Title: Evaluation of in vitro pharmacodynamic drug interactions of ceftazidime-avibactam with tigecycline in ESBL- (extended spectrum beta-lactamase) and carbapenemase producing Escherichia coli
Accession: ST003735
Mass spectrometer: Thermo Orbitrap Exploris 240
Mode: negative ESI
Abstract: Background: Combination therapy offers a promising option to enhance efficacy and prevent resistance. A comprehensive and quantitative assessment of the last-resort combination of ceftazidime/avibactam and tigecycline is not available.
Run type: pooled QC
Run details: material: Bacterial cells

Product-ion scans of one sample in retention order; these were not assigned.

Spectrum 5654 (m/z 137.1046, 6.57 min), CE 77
ProductMz:
67.0322; 94.9809; 137.1047
Abund:
1; 1; 100

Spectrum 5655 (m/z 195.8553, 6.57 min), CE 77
ProductMz:
45.9937; 61.9884; 113.9112; 162.8736; 166.1452; 169.0254
Abund:
3; 100; 3; 3; 3; 3

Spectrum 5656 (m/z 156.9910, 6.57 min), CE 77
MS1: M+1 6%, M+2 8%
ProductMz:
48.4635; 58.9248; 59.0139; 78.4022
Abund:
7; 6; 100; 5

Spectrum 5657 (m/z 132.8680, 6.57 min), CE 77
ProductMz:
44.7511; 49.0392; 56.7441; 95.8711; 102.5329; 132.8680
Abund:
2; 2; 3; 3; 3; 100

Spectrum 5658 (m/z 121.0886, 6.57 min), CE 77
ProductMz:
55.9518; 61.6496; 78.5875; 92.2731; 121.0886
Abund:
4; 5; 4; 5; 100

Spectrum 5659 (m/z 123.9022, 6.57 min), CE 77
ProductMz:
50.9728; 83.6541; 123.9022
Abund:
7; 7; 100

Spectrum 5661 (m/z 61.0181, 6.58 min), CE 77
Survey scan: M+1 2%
ProductMz:
61.0181
Abund:
100

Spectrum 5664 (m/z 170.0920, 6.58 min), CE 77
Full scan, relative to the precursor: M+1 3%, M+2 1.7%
ProductMz:
44.0580; 72.0092; 153.0654; 170.0922
Abund:
15; 54; 100; 58

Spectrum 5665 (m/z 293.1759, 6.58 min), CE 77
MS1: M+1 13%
ProductMz:
51.6541; 56.7329; 90.6854; 91.8545; 112.8141; 219.3545; 220.1465; 221.1550; 236.1051
Abund:
5; 7; 6; 6; 7; 6; 43; 100; 47

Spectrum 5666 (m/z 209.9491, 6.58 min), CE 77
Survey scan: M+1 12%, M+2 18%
ProductMz:
54.0319; 61.9884; 107.9752; 209.9492
Abund:
6; 100; 7; 16

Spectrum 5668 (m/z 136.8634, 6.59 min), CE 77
ProductMz:
99.9260; 136.8630
Abund:
10; 100

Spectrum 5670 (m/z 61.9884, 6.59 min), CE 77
ProductMz:
45.9935; 61.9884
Abund:
7; 100

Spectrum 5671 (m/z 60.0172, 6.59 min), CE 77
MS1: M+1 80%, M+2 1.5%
ProductMz:
60.0173
Abund:
100

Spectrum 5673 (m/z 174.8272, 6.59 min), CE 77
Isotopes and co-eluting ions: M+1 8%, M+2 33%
ProductMz:
43.6819; 108.3358; 174.8285
Abund:
5; 6; 100

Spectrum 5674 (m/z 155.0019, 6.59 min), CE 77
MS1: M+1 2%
ProductMz:
113.7322; 116.8611
Abund:
99; 100

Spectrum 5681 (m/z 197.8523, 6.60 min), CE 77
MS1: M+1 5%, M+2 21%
ProductMz:
45.9936; 61.7884; 61.9885; 68.2189; 71.4047; 83.3690; 131.8401; 137.4478; 144.4203; 155.5643; 162.6918
Abund:
4; 3; 100; 3; 3; 3; 2; 2; 3; 3; 3

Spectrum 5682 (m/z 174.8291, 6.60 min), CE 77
ProductMz:
62.0253; 62.5273; 174.8287
Abund:
5; 5; 100

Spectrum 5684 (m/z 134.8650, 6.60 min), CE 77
ProductMz:
46.9122; 99.9262; 134.8657
Abund:
3; 11; 100

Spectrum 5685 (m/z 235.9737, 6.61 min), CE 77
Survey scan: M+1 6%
ProductMz:
51.4456; 59.0140; 63.0515; 139.6641; 187.3713
Abund:
15; 100; 15; 15; 13

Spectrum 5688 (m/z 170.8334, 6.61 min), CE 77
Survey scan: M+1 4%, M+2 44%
ProductMz:
48.9177; 52.3277; 63.6757; 86.4457; 93.6740; 166.1523; 170.8335
Abund:
2; 1; 1; 2; 1; 1; 100

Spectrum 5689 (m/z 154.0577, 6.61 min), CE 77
ProductMz:
47.9995; 124.7150
Abund:
100; 2

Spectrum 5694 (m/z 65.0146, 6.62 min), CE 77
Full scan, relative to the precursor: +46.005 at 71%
ProductMz:
47.3814; 65.0146
Abund:
5; 100

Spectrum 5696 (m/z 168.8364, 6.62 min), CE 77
ProductMz:
47.6576; 50.9441; 58.0925; 116.5253; 168.8365
Abund:
2; 2; 2; 2; 100

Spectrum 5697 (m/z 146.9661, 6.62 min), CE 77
ProductMz:
45.9936; 61.9884
Abund:
4; 100

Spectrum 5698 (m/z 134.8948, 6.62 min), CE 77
ProductMz:
91.0524; 99.9261; 134.8947
Abund:
3; 9; 100

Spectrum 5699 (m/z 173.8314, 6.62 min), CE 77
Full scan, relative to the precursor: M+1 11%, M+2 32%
ProductMz:
51.0001; 61.9887; 148.9284; 149.8223; 156.0224; 157.1551; 171.9509; 173.8329
Abund:
52; 54; 55; 42; 49; 40; 40; 100

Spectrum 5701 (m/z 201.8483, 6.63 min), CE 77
ProductMz:
59.0139; 60.0172; 61.9885; 151.2500
Abund:
81; 12; 100; 9

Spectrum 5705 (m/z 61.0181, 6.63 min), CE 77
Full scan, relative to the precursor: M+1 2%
ProductMz:
61.0182
Abund:
100

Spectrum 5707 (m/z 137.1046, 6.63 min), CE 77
ProductMz:
58.3818; 59.8264; 98.4582; 137.1047
Abund:
1; 2; 2; 100

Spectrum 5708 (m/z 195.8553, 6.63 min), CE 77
ProductMz:
45.4187; 54.2984; 55.7203; 61.9885; 62.1810; 97.9709; 107.5045
Abund:
4; 4; 4; 100; 4; 4; 4

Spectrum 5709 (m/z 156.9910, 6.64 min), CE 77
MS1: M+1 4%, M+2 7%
ProductMz:
41.0565; 59.0139; 61.9117; 97.9517
Abund:
6; 100; 6; 6

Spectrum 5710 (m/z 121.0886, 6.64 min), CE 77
ProductMz:
43.7054; 45.1894; 82.3035; 121.0887
Abund:
2; 2; 3; 100

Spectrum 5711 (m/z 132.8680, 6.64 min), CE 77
ProductMz:
42.0674; 43.0722; 85.0593; 94.9079; 132.8681
Abund:
3; 3; 3; 3; 100

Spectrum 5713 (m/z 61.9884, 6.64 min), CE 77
ProductMz:
45.9935; 61.9885
Abund:
7; 100

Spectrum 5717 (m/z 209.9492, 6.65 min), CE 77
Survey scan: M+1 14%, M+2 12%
ProductMz:
61.9885; 62.7381; 106.1244; 129.8163; 209.9508
Abund:
100; 9; 8; 8; 14

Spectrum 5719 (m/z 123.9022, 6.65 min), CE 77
ProductMz:
41.4540; 94.3390; 110.1713; 114.7181; 123.9022
Abund:
7; 8; 7; 6; 100

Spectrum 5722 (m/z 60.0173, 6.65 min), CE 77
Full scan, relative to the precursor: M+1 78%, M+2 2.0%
ProductMz:
59.0140; 60.0173
Abund:
1; 100

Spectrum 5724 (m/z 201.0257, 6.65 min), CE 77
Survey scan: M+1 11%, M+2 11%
ProductMz:
59.0139; 61.9886; 157.0362; 201.0262
Abund:
100; 4; 9; 9

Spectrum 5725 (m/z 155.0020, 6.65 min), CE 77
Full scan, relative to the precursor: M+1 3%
ProductMz:
45.1564; 114.7902; 144.7681; 147.0925
Abund:
100; 90; 99; 99

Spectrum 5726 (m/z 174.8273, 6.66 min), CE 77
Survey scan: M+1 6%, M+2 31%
ProductMz:
73.1709; 78.6830; 112.4257; 154.0367; 174.8284
Abund:
8; 8; 7; 8; 100

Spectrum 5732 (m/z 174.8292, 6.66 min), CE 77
ProductMz:
66.9769; 69.1019; 81.0193; 174.8284
Abund:
6; 6; 7; 100

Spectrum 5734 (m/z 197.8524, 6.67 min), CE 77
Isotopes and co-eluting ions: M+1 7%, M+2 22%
ProductMz:
51.3073; 60.9021; 61.9884
Abund:
3; 4; 100

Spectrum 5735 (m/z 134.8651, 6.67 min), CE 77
ProductMz:
63.9001; 99.9258; 134.8656
Abund:
3; 11; 100

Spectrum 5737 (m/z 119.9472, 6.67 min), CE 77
ProductMz:
60.0641; 61.9885; 70.0712
Abund:
8; 100; 8

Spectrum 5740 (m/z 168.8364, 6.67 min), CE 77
ProductMz:
57.1016; 72.6728; 81.8615; 99.5834; 126.4768; 127.1813; 160.9842; 168.8365
Abund:
3; 3; 4; 3; 3; 3; 3; 100

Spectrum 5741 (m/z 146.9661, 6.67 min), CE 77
ProductMz:
45.9935; 61.9885
Abund:
4; 100

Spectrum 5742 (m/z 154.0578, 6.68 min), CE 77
ProductMz:
47.9995; 117.9944; 124.9687; 154.0588
Abund:
100; 2; 2; 4

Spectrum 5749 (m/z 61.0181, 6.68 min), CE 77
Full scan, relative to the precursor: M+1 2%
ProductMz:
61.0182
Abund:
100

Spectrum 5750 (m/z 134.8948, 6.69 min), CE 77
ProductMz:
46.1390; 82.3410; 82.7772; 99.9257; 134.8948
Abund:
3; 4; 4; 16; 100

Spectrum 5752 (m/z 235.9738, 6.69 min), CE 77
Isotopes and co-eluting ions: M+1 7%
ProductMz:
58.7210; 59.0141; 66.3348; 73.5668; 73.6730; 77.9665; 103.3664
Abund:
22; 100; 25; 21; 22; 22; 20

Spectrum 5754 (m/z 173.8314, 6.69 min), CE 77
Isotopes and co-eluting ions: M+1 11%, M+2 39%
ProductMz:
47.3468; 51.7860; 54.4521; 60.4834; 84.5850; 173.8312
Abund:
48; 51; 46; 49; 45; 100

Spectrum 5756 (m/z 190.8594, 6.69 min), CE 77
ProductMz:
43.2401; 45.4456; 64.5035; 85.6070; 144.8671
Abund:
27; 28; 23; 23; 100

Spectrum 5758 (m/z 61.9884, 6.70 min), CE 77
ProductMz:
45.9935; 61.9885
Abund:
6; 100

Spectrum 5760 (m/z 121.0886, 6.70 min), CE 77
ProductMz:
76.9827; 94.0287; 121.0887
Abund:
1; 1; 100

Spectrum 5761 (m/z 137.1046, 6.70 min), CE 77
ProductMz:
86.0270; 93.0455; 99.9266; 102.9326; 137.1048
Abund:
2; 3; 3; 2; 100

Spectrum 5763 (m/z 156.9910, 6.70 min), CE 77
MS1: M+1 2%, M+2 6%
ProductMz:
43.0620; 59.0140; 132.9644
Abund:
6; 100; 6

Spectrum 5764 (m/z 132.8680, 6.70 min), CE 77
ProductMz:
45.1491; 52.5861; 64.2330; 86.2247; 132.8681
Abund:
3; 3; 3; 3; 100

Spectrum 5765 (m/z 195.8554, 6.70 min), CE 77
ProductMz:
45.5149; 45.9937; 47.7145; 61.9885; 71.6003; 87.2868; 88.8169; 93.0927; 117.5604
Abund:
5; 6; 5; 100; 6; 5; 5; 5; 5

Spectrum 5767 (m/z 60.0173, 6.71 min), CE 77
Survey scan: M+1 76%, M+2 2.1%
ProductMz:
60.0173
Abund:
100

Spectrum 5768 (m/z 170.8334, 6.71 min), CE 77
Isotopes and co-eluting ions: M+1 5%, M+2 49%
ProductMz:
69.5836; 75.7533; 78.0196; 78.1312; 81.5875; 83.6314; 84.1550; 148.3650; 170.8335
Abund:
3; 3; 3; 3; 3; 3; 3; 3; 100

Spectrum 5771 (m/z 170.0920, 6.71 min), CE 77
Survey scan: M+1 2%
ProductMz:
52.9139; 72.0093; 109.0754; 153.0655; 170.0927
Abund:
14; 44; 15; 100; 33

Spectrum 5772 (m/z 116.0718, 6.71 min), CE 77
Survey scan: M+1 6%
ProductMz:
55.8965; 116.0718
Abund:
3; 100

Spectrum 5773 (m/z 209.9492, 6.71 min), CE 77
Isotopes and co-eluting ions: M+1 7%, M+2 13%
ProductMz:
51.8123; 57.2923; 61.9885; 63.2451; 108.6136; 131.5352; 209.9511
Abund:
7; 8; 100; 6; 6; 6; 9

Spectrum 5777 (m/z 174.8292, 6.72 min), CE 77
ProductMz:
42.9743; 49.9921; 61.9374; 95.0995; 174.8286
Abund:
9; 11; 9; 8; 100

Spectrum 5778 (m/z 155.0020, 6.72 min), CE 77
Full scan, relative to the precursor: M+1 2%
ProductMz:
65.6676
Abund:
100

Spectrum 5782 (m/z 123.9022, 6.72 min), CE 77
ProductMz:
42.3555; 48.9768; 56.2116; 56.9281; 123.9023
Abund:
10; 11; 11; 11; 100

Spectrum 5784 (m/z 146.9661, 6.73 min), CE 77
ProductMz:
45.9935; 61.9885
Abund:
3; 100

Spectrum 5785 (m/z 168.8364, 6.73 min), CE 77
ProductMz:
43.8536; 74.0769; 89.9181; 91.6306; 142.6432; 168.8364
Abund:
5; 5; 5; 5; 6; 100

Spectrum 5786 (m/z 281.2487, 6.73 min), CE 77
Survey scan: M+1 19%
ProductMz:
102.1216; 281.2489
Abund:
4; 100

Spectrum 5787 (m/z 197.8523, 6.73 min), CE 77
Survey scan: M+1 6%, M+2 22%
ProductMz:
45.9935; 61.9885; 104.9221; 116.0724; 180.0823; 186.0902
Abund:
8; 100; 5; 8; 5; 5

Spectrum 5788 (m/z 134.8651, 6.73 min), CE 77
ProductMz:
43.7068; 60.7888; 99.9258; 124.7210; 134.8657
Abund:
2; 3; 12; 3; 100

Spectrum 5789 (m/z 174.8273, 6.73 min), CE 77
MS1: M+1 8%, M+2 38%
ProductMz:
58.4305; 95.4419; 149.6110; 174.8288
Abund:
11; 12; 11; 100

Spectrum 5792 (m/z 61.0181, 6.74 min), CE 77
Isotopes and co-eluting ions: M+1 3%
ProductMz:
61.0182
Abund:
100

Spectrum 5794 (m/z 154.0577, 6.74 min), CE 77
ProductMz:
47.9995; 74.0876; 114.9809; 154.0585
Abund:
100; 2; 2; 4

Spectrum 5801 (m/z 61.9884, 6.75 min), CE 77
ProductMz:
45.9935; 61.9884
Abund:
6; 100

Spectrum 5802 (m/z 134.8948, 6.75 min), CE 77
ProductMz:
50.9280; 99.9259; 134.8947
Abund:
2; 12; 100

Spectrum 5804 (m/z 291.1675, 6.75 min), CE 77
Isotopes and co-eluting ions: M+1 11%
ProductMz:
54.6465; 86.3553; 149.7783
Abund:
100; 93; 96

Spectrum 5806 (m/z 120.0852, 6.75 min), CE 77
ProductMz:
43.9240; 61.9885; 120.0854
Abund:
7; 100; 76

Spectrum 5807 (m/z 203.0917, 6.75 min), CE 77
ProductMz:
59.0140; 80.5302; 80.6119; 121.0886; 145.5220
Abund:
70; 10; 11; 100; 11

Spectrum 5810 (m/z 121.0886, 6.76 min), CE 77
ProductMz:
121.0304; 121.0887; 121.1251
Abund:
2; 100; 1

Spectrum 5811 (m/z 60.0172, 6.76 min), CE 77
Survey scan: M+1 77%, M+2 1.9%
ProductMz:
60.0173
Abund:
100

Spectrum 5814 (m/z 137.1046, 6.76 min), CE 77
ProductMz:
99.9258; 137.1047
Abund:
6; 100

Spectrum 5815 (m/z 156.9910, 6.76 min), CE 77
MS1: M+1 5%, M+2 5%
ProductMz:
40.9723; 49.2823; 58.7293; 59.0139; 62.4033; 63.3508; 67.7808
Abund:
8; 8; 7; 100; 7; 7; 8

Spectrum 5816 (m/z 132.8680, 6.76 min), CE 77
ProductMz:
56.8981; 86.0441; 127.8773; 132.8681
Abund:
2; 3; 3; 100

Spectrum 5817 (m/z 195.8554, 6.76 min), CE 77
ProductMz:
61.9884; 68.4991; 77.1168; 126.4571; 194.3254
Abund:
100; 7; 8; 8; 8

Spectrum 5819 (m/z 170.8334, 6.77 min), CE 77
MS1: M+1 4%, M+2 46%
ProductMz:
70.8012; 104.0062; 170.8335
Abund:
3; 3; 100

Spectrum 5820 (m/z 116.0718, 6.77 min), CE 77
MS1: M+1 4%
ProductMz:
44.5207; 116.0719
Abund:
1; 100

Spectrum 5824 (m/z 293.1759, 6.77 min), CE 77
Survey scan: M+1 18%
ProductMz:
71.0138; 189.0919; 192.1163; 220.1469; 221.1551; 236.1051
Abund:
7; 5; 7; 57; 100; 53

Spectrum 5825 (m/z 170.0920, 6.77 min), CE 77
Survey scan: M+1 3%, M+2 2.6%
ProductMz:
64.9764; 72.0094; 153.0654; 170.0923
Abund:
24; 40; 100; 55

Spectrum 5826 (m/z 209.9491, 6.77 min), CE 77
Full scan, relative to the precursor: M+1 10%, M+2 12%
ProductMz:
59.0002; 61.9885; 205.2483; 209.9502
Abund:
4; 100; 4; 12

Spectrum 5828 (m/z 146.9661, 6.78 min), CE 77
ProductMz:
45.9935; 61.9884
Abund:
3; 100
